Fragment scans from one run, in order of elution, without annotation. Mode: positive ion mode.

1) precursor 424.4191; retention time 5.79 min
407.391 (100), 336.314 (48), 424.419 (27), 408.394 (25), 126.090 (18), 72.030 (16), 353.342 (15), 337.319 (11), 354.346 (6), 409.398 (4), 97.057 (2), 104.950 (2), 135.080 (2), 336.272 (2), 127.090 (2), 265.235 (1), 73.033 (1), 262.964 (1), 338.318 (1), 362.261 (1), 176.034 (1), 320.312 (1), 95.042 (1), 125.094 (1), 235.107 (1)

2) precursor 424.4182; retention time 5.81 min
407.391 (100), 336.313 (63), 126.090 (30), 408.395 (27), 424.416 (26), 353.342 (19), 337.316 (16), 72.030 (13), 354.345 (9), 409.401 (4), 104.950 (4), 127.094 (3), 109.058 (2), 168.108 (2), 422.281 (2), 294.262 (2), 247.223 (2), 338.316 (1), 163.116 (1), 343.209 (1), 70.013 (1), 135.079 (1), 362.253 (1), 83.038 (1), 265.235 (1), 89.063 (1), 143.120 (1), 107.924 (1), 123.081 (1), 111.076 (1), 140.070 (1)

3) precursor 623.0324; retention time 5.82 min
623.033 (100), 540.003 (79), 477.984 (31), 558.015 (29), 455.980 (17), 475.987 (16), 393.960 (15), 541.005 (12), 415.964 (10), 413.970 (10), 331.941 (10), 351.950 (6), 353.946 (5), 228.960 (4)

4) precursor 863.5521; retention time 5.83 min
863.554 (100), 324.275 (5), 498.290 (5), 861.537 (4), 516.302 (3), 522.349 (3), 245.165 (3), 519.261 (2), 302.155 (2), 750.456 (2), 284.143 (2), 433.259 (2), 435.313 (2), 86.051 (2), 128.918 (2), 352.271 (2), 832.583 (2), 860.597 (2), 311.242 (2), 831.552 (1)

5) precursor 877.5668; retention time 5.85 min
877.567 (100), 875.553 (22), 764.482 (1), 859.554 (1), 455.239 (1), 693.375 (1)

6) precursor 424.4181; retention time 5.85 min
407.391 (100), 336.314 (58), 408.393 (33), 424.417 (28), 126.089 (23), 353.341 (17), 337.315 (14), 72.030 (10), 127.093 (6), 354.344 (5), 409.397 (5), 343.210 (2), 95.040 (2), 338.322 (2), 265.239 (2), 121.064 (2), 84.036 (2), 109.062 (1), 97.057 (1)

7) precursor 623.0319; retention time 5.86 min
623.032 (100), 540.004 (78), 477.983 (32), 558.016 (30), 475.988 (21), 393.965 (15), 455.982 (14), 413.968 (10), 541.006 (10), 415.964 (9), 351.947 (7), 228.959 (7), 331.939 (7), 329.944 (6), 559.016 (6), 289.927 (5), 373.957 (4), 395.956 (4), 125.952 (4)

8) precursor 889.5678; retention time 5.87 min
889.568 (100), 563.494 (2), 887.586 (2), 777.492 (2), 228.955 (1), 826.517 (1), 833.540 (1), 776.490 (1), 827.507 (1), 693.386 (1), 140.034 (1)

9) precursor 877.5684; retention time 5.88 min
877.568 (100), 875.555 (1), 764.479 (1), 455.241 (1), 693.382 (1)

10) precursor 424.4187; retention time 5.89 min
407.391 (100), 336.313 (58), 424.418 (31), 408.394 (27), 126.089 (26), 353.340 (18), 337.315 (14), 72.029 (7), 127.093 (5), 409.398 (5), 354.348 (4), 265.235 (2), 125.093 (2), 109.062 (2), 95.040 (2), 81.021 (1), 83.040 (1), 122.999 (1), 338.316 (1), 405.377 (1), 210.170 (1), 407.290 (1), 137.097 (1), 221.089 (1), 143.128 (1), 362.253 (1)

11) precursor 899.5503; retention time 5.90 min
825.512 (100), 826.517 (47), 855.523 (33), 856.528 (14), 641.325 (12), 827.517 (9), 339.278 (6), 642.327 (4), 618.414 (4), 857.527 (4), 388.149 (2), 434.227 (2), 899.547 (2), 581.327 (2), 781.485 (2), 671.332 (2), 837.516 (2), 828.524 (2), 465.365 (1), 853.520 (1), 419.249 (1), 619.419 (1), 825.412 (1), 575.503 (1), 672.336 (1), 382.327 (1)

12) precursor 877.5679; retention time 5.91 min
877.568 (100), 764.482 (2), 875.552 (2), 455.239 (1), 765.488 (1), 693.379 (1)

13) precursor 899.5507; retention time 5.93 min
825.512 (100), 855.523 (44), 826.516 (41), 856.526 (18), 641.320 (14), 339.274 (13), 827.515 (9), 857.533 (6), 618.422 (5), 388.150 (4), 642.323 (4), 154.976 (4), 340.279 (3), 899.548 (2), 838.522 (2), 671.343 (2), 581.330 (2), 853.526 (2), 762.520 (2), 824.505 (2), 337.088 (2), 346.223 (2), 781.481 (2), 419.246 (2), 807.518 (2), 577.529 (2), 265.236 (2), 290.996 (2), 828.517 (2), 576.509 (2), 308.280 (2), 462.288 (1), 424.420 (1)

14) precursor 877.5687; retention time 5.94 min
877.567 (100), 875.552 (2), 764.480 (1), 693.382 (1)

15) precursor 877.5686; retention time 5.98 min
877.568 (100), 498.286 (8), 516.301 (4), 366.289 (4), 338.293 (3), 863.590 (3), 449.331 (3), 480.281 (2), 875.559 (2), 845.582 (2), 433.255 (2), 245.166 (2), 86.051 (2), 284.143 (1), 764.482 (1), 397.233 (1), 619.399 (1), 536.363 (1), 499.294 (1), 750.499 (1), 462.268 (1), 467.344 (1), 732.503 (1), 575.501 (1), 339.300 (1), 346.221 (1), 453.267 (1), 434.262 (1), 637.414 (1), 846.593 (1), 853.610 (1), 415.251 (1), 864.595 (1), 385.198 (1), 693.512 (1), 601.394 (1)

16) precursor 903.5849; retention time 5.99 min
903.584 (100), 826.514 (1), 790.500 (1), 827.522 (1), 825.517 (1), 791.499 (1), 455.239 (1), 856.529 (1), 577.516 (1)

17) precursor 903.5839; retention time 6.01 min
903.584 (100), 693.380 (1), 340.280 (1), 577.522 (1)

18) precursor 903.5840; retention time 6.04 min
903.584 (100), 790.493 (1), 819.516 (1), 575.499 (1), 577.515 (1), 578.513 (1)

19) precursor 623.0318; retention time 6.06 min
623.031 (100), 540.004 (80), 477.982 (34), 558.016 (30), 475.986 (15), 393.962 (13), 455.976 (13), 413.965 (12), 415.967 (10), 541.005 (8), 331.942 (7), 457.976 (7), 228.961 (7), 351.946 (6), 349.952 (5), 287.929 (4), 125.953 (4), 353.941 (4)

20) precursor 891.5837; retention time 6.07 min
891.585 (100), 228.964 (2), 889.609 (2), 693.378 (2), 778.503 (1), 779.512 (1), 808.531 (1), 719.532 (1), 807.511 (1), 415.215 (1), 847.567 (1), 873.561 (1)

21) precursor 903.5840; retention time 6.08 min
903.585 (100), 575.501 (2), 456.242 (1), 762.511 (1), 259.152 (1), 339.277 (1), 819.526 (1), 865.583 (1), 576.504 (1), 820.506 (1), 323.121 (1), 123.003 (1)

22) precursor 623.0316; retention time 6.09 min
623.032 (100), 540.003 (68), 477.984 (28), 558.014 (24), 475.988 (18), 455.984 (14), 393.960 (11), 415.965 (10), 413.969 (9), 541.002 (7), 289.925 (6), 331.941 (5), 351.944 (5)

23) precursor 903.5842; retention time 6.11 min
903.583 (100), 577.521 (4), 825.531 (3), 575.504 (2), 819.524 (2), 820.500 (2), 790.508 (2), 576.500 (2), 901.556 (2), 520.270 (2)

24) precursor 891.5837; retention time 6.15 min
891.585 (100), 563.501 (3), 889.606 (3), 516.301 (3), 753.472 (3), 228.968 (2), 433.223 (2), 268.977 (2), 746.469 (2), 230.933 (2), 459.245 (2), 441.230 (2)

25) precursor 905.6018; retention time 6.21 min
905.600 (100), 903.579 (1), 693.386 (1)

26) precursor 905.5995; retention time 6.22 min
905.600 (100), 792.509 (1)

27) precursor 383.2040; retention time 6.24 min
301.195 (100), 302.198 (18), 184.860 (18), 104.949 (8), 303.203 (6), 251.069 (5), 266.875 (4), 221.092 (4), 275.142 (4)

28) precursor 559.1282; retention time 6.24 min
559.130 (100), 301.196 (35), 223.041 (16), 357.055 (15), 327.217 (14), 228.960 (13), 225.024 (13), 286.996 (9), 269.972 (8), 226.853 (8), 266.868 (7), 284.991 (7), 299.065 (7), 184.859 (6), 104.949 (6), 557.405 (6), 557.285 (6), 186.965 (6), 301.049 (6), 237.081 (6), 299.038 (5), 123.002 (5), 540.389 (5), 160.990 (5), 356.057 (5), 358.051 (5), 162.017 (5), 179.077 (5), 250.154 (5)

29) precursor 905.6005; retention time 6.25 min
905.600 (100), 793.521 (1), 792.513 (1), 693.378 (1)

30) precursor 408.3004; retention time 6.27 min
327.213 (100), 250.157 (19), 186.967 (17), 104.951 (15), 184.861 (14), 328.214 (10), 80.969 (8), 248.140 (8), 164.074 (7), 185.862 (6), 277.123 (6), 178.089 (6), 280.135 (6), 406.209 (6), 80.899 (6), 329.227 (6), 277.089 (5), 336.180 (5)

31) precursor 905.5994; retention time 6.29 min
905.600 (100), 498.289 (2), 903.596 (1), 477.358 (1), 578.520 (1), 887.581 (1), 762.499 (1), 792.517 (1), 245.161 (1), 480.277 (1), 891.652 (1), 397.238 (1), 873.613 (1), 516.297 (1), 455.232 (1), 366.332 (1), 298.155 (1), 675.361 (1), 499.283 (1), 693.378 (1), 888.592 (1), 538.278 (1), 767.487 (1), 238.090 (1), 793.500 (1)

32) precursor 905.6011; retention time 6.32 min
905.600 (100), 498.285 (3), 516.296 (2), 903.584 (2), 564.395 (2), 865.539 (1), 366.325 (1), 415.250 (1), 433.252 (1), 873.622 (1), 198.946 (1), 767.476 (1), 477.361 (1), 721.547 (1), 577.508 (1), 480.273 (1), 394.318 (1), 762.509 (1), 820.506 (1), 197.055 (1), 124.048 (1), 575.502 (1)

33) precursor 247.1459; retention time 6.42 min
124.048 (100), 148.051 (31), 165.083 (18), 104.951 (9), 107.020 (8), 107.924 (7), 125.051 (6), 83.014 (6), 149.058 (5)

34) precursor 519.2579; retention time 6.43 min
519.259 (100), 261.124 (13), 517.432 (3), 517.357 (3), 104.951 (2), 463.238 (2), 251.119 (2), 235.108 (1), 481.244 (1)

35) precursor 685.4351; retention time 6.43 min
685.436 (100), 519.256 (15), 261.122 (5), 547.482 (5), 184.861 (5), 95.040 (4), 520.256 (3), 311.240 (3), 589.515 (3), 233.071 (3), 460.309 (2)

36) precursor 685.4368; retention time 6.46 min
685.438 (100), 519.259 (13), 184.861 (9), 547.478 (6), 346.776 (3), 365.121 (3), 548.483 (3), 261.124 (3), 520.267 (3), 521.272 (3), 296.992 (3), 446.702 (3), 186.968 (2), 549.485 (2), 337.087 (2), 495.493 (2), 643.377 (2), 303.124 (2), 641.410 (2)

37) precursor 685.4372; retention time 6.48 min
685.439 (100), 519.257 (13), 184.860 (6), 547.477 (6), 520.252 (5), 346.770 (4), 549.473 (3), 508.688 (3), 682.439 (2)

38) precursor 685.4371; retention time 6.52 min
685.438 (100), 184.862 (7), 547.471 (7), 519.249 (7), 549.486 (4), 346.775 (4), 548.483 (4), 520.253 (3), 137.023 (2)

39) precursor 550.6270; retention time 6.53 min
550.627 (100), 184.861 (15), 346.773 (4), 237.090 (2), 266.875 (2), 329.151 (2), 221.128 (2), 295.104 (2)

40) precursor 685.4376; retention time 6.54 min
685.438 (100), 519.254 (12), 520.266 (4), 284.798 (4), 547.476 (4), 184.859 (3), 346.775 (3), 683.438 (2), 151.114 (2), 643.423 (2), 85.056 (2), 342.756 (2), 309.117 (2)

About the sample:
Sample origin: Photobacterium galatheae
Acquired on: impact HD
Strain: DSM 100496
Extract: methanol
Medium: DSMZ medium 514
Setting: growth temperature 30 C
Data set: Untargeted LC-MS/MS bacterial exometabolome
Keywords: Natural products
Repository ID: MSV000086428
